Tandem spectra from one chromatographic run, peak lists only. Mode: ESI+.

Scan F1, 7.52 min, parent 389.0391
peaks <- data.frame(mz = c(62.9825, 104.9925, 116.9923, 135.0026, 186.9950, 198.9958, 268.9978, 280.9985),
  intensity = c(4, 100, 16, 8, 35, 4, 55, 9))

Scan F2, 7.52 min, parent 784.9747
peaks <- data.frame(mz = c(128.9534, 292.9589, 374.9620, 456.9649, 538.9675),
  intensity = c(100, 39, 8, 12, 11))

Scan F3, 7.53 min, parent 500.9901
peaks <- data.frame(mz = c(90.9771, 104.9925, 172.9793, 186.9949, 254.9821, 268.9977),
  intensity = c(5, 100, 12, 65, 35, 77))

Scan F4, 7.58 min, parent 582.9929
peaks <- data.frame(mz = c(90.9771, 104.9925, 172.9796, 186.9950, 254.9821, 268.9978, 351.0015, 418.9868, 433.0040),
  intensity = c(4, 100, 11, 81, 23, 71, 5, 11, 11))

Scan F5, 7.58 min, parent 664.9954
peaks <- data.frame(mz = c(104.9925, 172.9796, 186.9950, 206.7842, 254.9822, 268.9979, 350.9998, 418.9892, 433.0042, 500.9896, 515.0082),
  intensity = c(100, 8, 85, 5, 16, 72, 8, 17, 27, 8, 6))

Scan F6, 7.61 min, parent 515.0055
peaks <- data.frame(mz = c(104.9925, 186.9949, 268.9977, 351.0014, 433.0034),
  intensity = c(100, 83, 89, 4, 5))

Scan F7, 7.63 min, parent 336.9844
peaks <- data.frame(mz = c(90.9772, 104.9925, 128.9540, 172.9799, 186.9951, 254.9822, 268.9974),
  intensity = c(7, 100, 7, 12, 53, 20, 12))

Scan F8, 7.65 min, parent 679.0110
peaks <- data.frame(mz = c(104.9925, 186.9950, 268.9978, 351.0006, 433.0038, 515.0068),
  intensity = c(95, 96, 100, 12, 50, 14))

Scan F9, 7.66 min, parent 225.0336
peaks <- data.frame(mz = c(62.9822, 104.9924, 116.9923, 135.0024, 166.0648, 169.0886, 183.0911, 193.0162, 206.8914),
  intensity = c(5, 100, 19, 5, 7, 9, 8, 4, 27))

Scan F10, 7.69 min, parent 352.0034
peaks <- data.frame(mz = c(104.9925, 105.9958, 186.9951, 187.9984, 268.9973, 270.0015),
  intensity = c(100, 34, 40, 41, 13, 41))

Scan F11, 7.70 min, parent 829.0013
peaks <- data.frame(mz = c(104.9925, 172.9796, 186.9950, 254.9823, 268.9978, 351.0007, 418.9880, 433.0038, 500.9917, 515.0067),
  intensity = c(87, 5, 90, 15, 100, 7, 10, 28, 19, 26))

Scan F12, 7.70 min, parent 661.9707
peaks <- data.frame(mz = c(104.9925, 128.9534, 186.9949, 234.9172, 268.9982, 292.9591, 316.9206, 398.9221, 480.9250),
  intensity = c(100, 100, 72, 37, 44, 29, 59, 20, 6))

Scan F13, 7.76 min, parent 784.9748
peaks <- data.frame(mz = c(128.9534, 292.9589, 374.9620, 456.9649, 538.9679),
  intensity = c(100, 39, 7, 11, 11))

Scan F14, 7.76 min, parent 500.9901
peaks <- data.frame(mz = c(90.9770, 104.9925, 172.9793, 186.9950, 254.9823, 268.9978),
  intensity = c(5, 100, 8, 69, 30, 67))

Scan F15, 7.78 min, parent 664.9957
peaks <- data.frame(mz = c(104.9925, 172.9797, 186.9950, 254.9822, 268.9979, 351.0005, 418.9887, 433.0036, 500.9909, 515.0074),
  intensity = c(100, 7, 85, 18, 70, 8, 17, 25, 8, 6))

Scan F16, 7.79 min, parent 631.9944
peaks <- data.frame(mz = c(104.9925, 186.9950, 256.9622, 268.9980, 274.9725, 296.9554, 338.9665, 360.9494, 378.9585, 420.9703, 442.9508, 460.9648, 524.9539),
  intensity = c(100, 68, 8, 55, 9, 28, 19, 5, 26, 7, 21, 9, 9))

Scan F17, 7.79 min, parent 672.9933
peaks <- data.frame(mz = c(104.9925, 186.9950, 262.9813, 268.9980, 274.9733, 296.9552, 338.9663, 344.9832, 360.9476, 378.9580, 442.9511, 460.9627, 524.9548),
  intensity = c(100, 62, 10, 55, 5, 28, 7, 9, 7, 29, 17, 8, 10))

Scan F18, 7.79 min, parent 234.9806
peaks <- data.frame(mz = c(62.9824, 71.9827, 87.9774, 136.9697, 141.9985, 169.9934, 181.9909, 191.9753, 209.9858, 216.9704, 234.9810),
  intensity = c(2, 19, 60, 7, 9, 10, 31, 4, 18, 5, 100))

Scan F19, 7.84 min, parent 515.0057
peaks <- data.frame(mz = c(104.9925, 186.9950, 268.9978, 433.0034),
  intensity = c(100, 76, 91, 5))

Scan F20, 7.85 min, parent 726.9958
peaks <- data.frame(mz = c(104.9925, 128.9534, 234.9176, 234.9805, 256.9629, 274.9732, 296.9550, 316.9201, 338.9659, 378.9568, 398.9234, 420.9684, 480.9262, 502.9706, 562.9291, 584.9747),
  intensity = c(6, 39, 42, 5, 52, 72, 12, 61, 100, 9, 14, 36, 16, 23, 9, 25))

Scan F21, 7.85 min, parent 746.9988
peaks <- data.frame(mz = c(104.9925, 172.9794, 186.9951, 254.9821, 268.9979, 350.9988, 418.9882, 433.0038, 500.9916, 515.0066),
  intensity = c(100, 7, 95, 17, 90, 5, 16, 34, 15, 14))

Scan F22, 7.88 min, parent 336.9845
peaks <- data.frame(mz = c(90.9768, 104.9926, 172.9791, 186.9953, 211.8164, 254.9838, 268.9982),
  intensity = c(7, 100, 16, 55, 5, 30, 8))

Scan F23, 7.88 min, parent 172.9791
peaks <- data.frame(mz = c(90.9771, 104.9925),
  intensity = c(60, 100))

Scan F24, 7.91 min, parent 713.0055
peaks <- data.frame(mz = c(104.9925, 186.9949, 206.8453, 211.7657, 213.0216, 221.0504, 254.9825, 268.9980, 295.0238, 433.0034, 469.4410, 480.8134, 515.0081),
  intensity = c(89, 88, 34, 5, 7, 7, 8, 100, 7, 20, 5, 5, 8))

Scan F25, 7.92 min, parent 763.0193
peaks <- data.frame(mz = c(104.9925, 105.9958, 106.9966, 186.9950, 187.9985, 188.9994, 268.9978, 270.0013, 271.0025, 433.0040, 434.0075, 435.0086, 515.0067, 516.0100, 517.0118),
  intensity = c(100, 8, 9, 85, 15, 17, 72, 20, 31, 20, 9, 25, 7, 4, 17))

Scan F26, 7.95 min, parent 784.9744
peaks <- data.frame(mz = c(128.9534, 292.9589, 374.9617, 456.9649, 538.9677),
  intensity = c(100, 38, 6, 11, 10))

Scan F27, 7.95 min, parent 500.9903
peaks <- data.frame(mz = c(90.9771, 104.9925, 172.9793, 186.9950, 254.9821, 268.9978),
  intensity = c(6, 100, 9, 67, 32, 70))

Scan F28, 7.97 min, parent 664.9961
peaks <- data.frame(mz = c(104.9925, 172.9792, 186.9950, 254.9822, 268.9979, 351.0013, 418.9882, 433.0038, 500.9932, 515.0097),
  intensity = c(100, 9, 93, 19, 82, 8, 16, 25, 7, 5))

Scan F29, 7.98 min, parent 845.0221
peaks <- data.frame(mz = c(104.9925, 105.9959, 106.9967, 186.9951, 187.9986, 188.9994, 268.9979, 270.0013, 271.0026, 351.0013, 433.0038, 434.0078, 435.0092, 515.0068, 516.0108, 517.0120),
  intensity = c(92, 8, 6, 100, 16, 17, 99, 27, 32, 6, 22, 10, 19, 19, 10, 28))

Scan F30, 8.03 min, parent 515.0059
peaks <- data.frame(mz = c(104.9925, 186.9950, 268.9978, 351.0006, 433.0034),
  intensity = c(71, 59, 100, 5, 5))

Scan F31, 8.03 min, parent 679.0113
peaks <- data.frame(mz = c(104.9925, 186.9950, 268.9978, 351.0007, 433.0037, 515.0071),
  intensity = c(100, 90, 81, 9, 36, 12))

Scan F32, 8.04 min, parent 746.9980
peaks <- data.frame(mz = c(104.9925, 172.9794, 186.9951, 254.9822, 268.9979, 350.9995, 418.9881, 433.0039, 500.9915, 515.0073),
  intensity = c(100, 6, 95, 19, 99, 6, 16, 36, 16, 17))

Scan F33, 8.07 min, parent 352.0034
peaks <- data.frame(mz = c(104.9925, 105.9959, 186.9950, 187.9986, 268.9979, 270.0011),
  intensity = c(100, 28, 41, 37, 11, 32))

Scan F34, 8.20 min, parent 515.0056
peaks <- data.frame(mz = c(104.9925, 128.9534, 134.0182, 186.9951, 268.9979, 321.9853, 351.0111, 433.0100),
  intensity = c(71, 100, 5, 49, 67, 19, 19, 8))

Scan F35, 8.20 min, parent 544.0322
peaks <- data.frame(mz = c(128.9534, 134.0186, 216.0208, 298.0244, 351.0119, 462.0369),
  intensity = c(61, 100, 5, 54, 16, 5))

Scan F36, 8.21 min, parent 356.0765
peaks <- data.frame(mz = c(134.0186, 245.0479, 356.0771),
  intensity = c(100, 18, 11))

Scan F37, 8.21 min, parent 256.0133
peaks <- data.frame(mz = c(62.9824, 134.0186, 174.0111),
  intensity = c(26, 100, 19))

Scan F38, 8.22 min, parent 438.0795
peaks <- data.frame(mz = c(134.0186, 245.0479, 327.0513, 356.0771),
  intensity = c(100, 17, 12, 33))

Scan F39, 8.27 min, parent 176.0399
peaks <- data.frame(mz = c(62.9823, 86.9934, 134.0186, 158.0298, 176.0408),
  intensity = c(4, 22, 100, 16, 33))

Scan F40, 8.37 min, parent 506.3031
peaks <- data.frame(mz = c(125.0208, 184.0940, 345.1988),
  intensity = c(32, 100, 26))

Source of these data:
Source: Homo sapiens
Acquired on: Q-Exactive HF
Sample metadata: treatment: after mindfulness training; time: after training
Data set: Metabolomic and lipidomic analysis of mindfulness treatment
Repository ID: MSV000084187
